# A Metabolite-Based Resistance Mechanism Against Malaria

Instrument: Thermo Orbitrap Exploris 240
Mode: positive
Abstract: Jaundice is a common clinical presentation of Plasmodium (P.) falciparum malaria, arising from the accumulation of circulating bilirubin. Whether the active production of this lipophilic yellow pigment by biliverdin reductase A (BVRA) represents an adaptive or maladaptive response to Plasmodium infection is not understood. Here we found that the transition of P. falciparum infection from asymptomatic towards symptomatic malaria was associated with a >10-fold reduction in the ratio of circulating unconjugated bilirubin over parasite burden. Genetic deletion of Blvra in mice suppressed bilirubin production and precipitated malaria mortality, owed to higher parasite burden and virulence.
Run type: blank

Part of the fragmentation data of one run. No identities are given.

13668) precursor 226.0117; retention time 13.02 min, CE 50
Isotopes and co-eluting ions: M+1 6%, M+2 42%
mz | int
54.631 | 94
62.352 | 100
64.751 | 93
65.525 | 96
97.161 | 93
145.340 | 92

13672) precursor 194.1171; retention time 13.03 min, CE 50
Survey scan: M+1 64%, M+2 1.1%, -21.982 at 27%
mz | int
58.065 | 27
107.049 | 26
135.044 | 100
194.117 | 52

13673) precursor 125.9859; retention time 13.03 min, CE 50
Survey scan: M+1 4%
mz | int
43.572 | 49
47.087 | 52
70.437 | 50
71.131 | 51
84.960 | 100

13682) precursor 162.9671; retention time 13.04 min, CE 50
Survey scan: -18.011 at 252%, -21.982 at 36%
mz | int
40.420 | 93
41.113 | 100
41.252 | 90
53.274 | 92
98.276 | 95
109.034 | 96
132.001 | 91

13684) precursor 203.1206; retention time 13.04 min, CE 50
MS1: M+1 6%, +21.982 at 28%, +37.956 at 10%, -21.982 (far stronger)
mz | int
47.324 | 86
56.361 | 100
81.161 | 91

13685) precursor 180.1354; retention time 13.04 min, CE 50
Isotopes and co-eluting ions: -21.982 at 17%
mz | int
61.059 | 75
73.075 | 100
74.079 | 74
180.136 | 48

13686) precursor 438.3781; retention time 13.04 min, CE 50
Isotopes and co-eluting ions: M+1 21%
mz | int
89.060 | 100
122.779 | 73
134.531 | 86
198.026 | 78

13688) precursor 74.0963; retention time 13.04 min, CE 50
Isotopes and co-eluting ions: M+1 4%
mz | int
46.065 | 11
74.096 | 100

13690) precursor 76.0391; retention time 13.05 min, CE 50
mz | int
58.913 | 39
76.039 | 100

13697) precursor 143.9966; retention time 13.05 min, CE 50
mz | int
40.620 | 40
67.127 | 41
72.081 | 100
77.730 | 48
83.067 | 46
89.709 | 41
101.658 | 43
121.012 | 37

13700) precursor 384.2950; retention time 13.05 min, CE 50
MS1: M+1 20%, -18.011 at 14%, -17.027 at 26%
mz | int
66.212 | 100
79.901 | 85
86.821 | 82
94.392 | 97
168.854 | 80
380.404 | 91

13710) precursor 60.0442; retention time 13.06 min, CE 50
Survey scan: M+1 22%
mz | int
42.034 | 3
43.018 | 35
60.044 | 100

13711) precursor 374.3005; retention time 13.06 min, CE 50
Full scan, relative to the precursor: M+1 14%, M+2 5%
mz | int
89.699 | 85
145.764 | 95
172.896 | 84
242.780 | 100
360.834 | 91

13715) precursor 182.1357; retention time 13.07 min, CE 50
mz | int
45.531 | 74
49.381 | 71
52.311 | 83
58.959 | 73
96.685 | 77
100.256 | 90
102.847 | 78
137.466 | 81
139.122 | 100

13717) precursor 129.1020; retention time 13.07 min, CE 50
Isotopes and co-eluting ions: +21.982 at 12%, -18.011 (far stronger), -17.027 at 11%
mz | int
112.099 | 56
129.102 | 100

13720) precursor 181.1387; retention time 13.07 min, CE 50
mz | int
61.059 | 40
74.078 | 100
76.094 | 4
117.104 | 3
121.087 | 23
135.114 | 10
164.112 | 7
181.139 | 28

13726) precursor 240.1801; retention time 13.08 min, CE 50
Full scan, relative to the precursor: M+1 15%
mz | int
68.025 | 86
73.810 | 82
110.826 | 79
129.353 | 93
133.579 | 81
150.028 | 79
156.504 | 100

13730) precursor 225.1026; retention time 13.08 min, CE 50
mz | int
58.065 | 100
121.103 | 14
168.068 | 65

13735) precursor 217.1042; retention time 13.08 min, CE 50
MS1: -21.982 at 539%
mz | int
56.224 | 100
74.407 | 91
107.462 | 82
144.694 | 93

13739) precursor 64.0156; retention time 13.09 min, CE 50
mz | int
41.437 | 98
42.779 | 94
43.686 | 100

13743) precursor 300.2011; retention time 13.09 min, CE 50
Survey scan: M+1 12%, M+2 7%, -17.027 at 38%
mz | int
67.896 | 100
95.019 | 96
129.152 | 86
183.845 | 98

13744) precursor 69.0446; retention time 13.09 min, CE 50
mz | int
42.868 | 10
46.597 | 9
51.550 | 9
54.296 | 10
56.153 | 9
56.157 | 9
59.915 | 9
62.002 | 9
69.045 | 100

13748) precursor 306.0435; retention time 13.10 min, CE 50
mz | int
84.892 | 81
150.973 | 92
183.108 | 94
203.066 | 100

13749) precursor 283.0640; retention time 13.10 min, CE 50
mz | int
70.135 | 79
70.493 | 94
83.204 | 100
93.849 | 82
101.448 | 92
118.802 | 89
131.618 | 95
158.891 | 89
174.887 | 92
213.845 | 86

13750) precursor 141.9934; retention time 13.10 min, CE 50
mz | int
50.867 | 77
58.468 | 81
98.629 | 100
99.183 | 76
109.194 | 81
118.968 | 86

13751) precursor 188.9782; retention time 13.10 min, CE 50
mz | int
47.478 | 86
48.434 | 100
62.864 | 84
94.460 | 82

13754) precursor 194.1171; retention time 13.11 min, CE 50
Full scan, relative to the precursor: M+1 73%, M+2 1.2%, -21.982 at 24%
mz | int
58.065 | 32
107.049 | 21
135.044 | 100
194.118 | 57

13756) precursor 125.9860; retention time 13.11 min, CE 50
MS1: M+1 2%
mz | int
43.614 | 78
52.162 | 85
62.937 | 74
66.394 | 77
71.771 | 74
84.960 | 100
116.575 | 98
123.312 | 77

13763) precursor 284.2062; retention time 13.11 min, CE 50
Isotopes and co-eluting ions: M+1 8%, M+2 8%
mz | int
104.943 | 79
182.080 | 95
203.209 | 90
214.043 | 100

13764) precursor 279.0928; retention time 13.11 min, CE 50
mz | int
51.879 | 50
70.398 | 38
81.550 | 40
138.694 | 46
140.143 | 45
155.631 | 39
197.171 | 45
242.534 | 47
279.093 | 100

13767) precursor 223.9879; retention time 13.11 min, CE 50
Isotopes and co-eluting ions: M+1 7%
mz | int
56.647 | 90
72.840 | 100
99.714 | 92
103.331 | 97

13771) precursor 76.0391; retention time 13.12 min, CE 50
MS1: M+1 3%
mz | int
43.089 | 27
58.822 | 31
76.039 | 100

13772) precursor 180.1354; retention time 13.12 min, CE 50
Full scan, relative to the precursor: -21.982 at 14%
mz | int
47.751 | 39
58.914 | 48
61.059 | 54
71.259 | 40
73.075 | 100
96.620 | 41
132.797 | 48
169.236 | 43

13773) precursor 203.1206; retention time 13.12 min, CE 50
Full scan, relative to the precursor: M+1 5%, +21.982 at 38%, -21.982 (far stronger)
mz | int
48.975 | 83
50.014 | 77
50.923 | 86
51.894 | 99
52.026 | 81
56.018 | 85
58.956 | 100
62.968 | 88
63.050 | 98
74.020 | 87
82.042 | 94
82.072 | 94
83.043 | 91
85.988 | 77
87.054 | 82
113.866 | 85
121.120 | 92
122.874 | 89
130.847 | 84
132.876 | 92
161.032 | 78
170.895 | 83
187.116 | 77
190.183 | 96
196.764 | 93
199.204 | 88

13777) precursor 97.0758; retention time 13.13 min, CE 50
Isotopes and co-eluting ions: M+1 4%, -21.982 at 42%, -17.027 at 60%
mz | int
74.415 | 9
81.286 | 10
97.076 | 100

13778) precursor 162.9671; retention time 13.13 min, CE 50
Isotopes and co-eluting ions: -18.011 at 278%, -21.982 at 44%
mz | int
47.523 | 91
55.330 | 100
56.989 | 91
155.450 | 97

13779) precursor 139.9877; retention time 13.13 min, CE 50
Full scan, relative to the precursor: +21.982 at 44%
mz | int
54.376 | 34
57.935 | 58
61.310 | 34
71.456 | 33
72.412 | 33
106.015 | 33
116.972 | 100

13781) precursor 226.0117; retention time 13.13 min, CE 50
mz | int
61.761 | 86
134.765 | 88
173.177 | 100
186.511 | 96

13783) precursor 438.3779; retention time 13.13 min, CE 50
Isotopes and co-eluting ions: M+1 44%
mz | int
65.970 | 55
89.060 | 100
122.935 | 65
143.990 | 90
174.205 | 66
262.129 | 75

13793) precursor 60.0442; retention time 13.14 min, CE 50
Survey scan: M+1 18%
mz | int
42.034 | 1
43.018 | 33
60.044 | 100
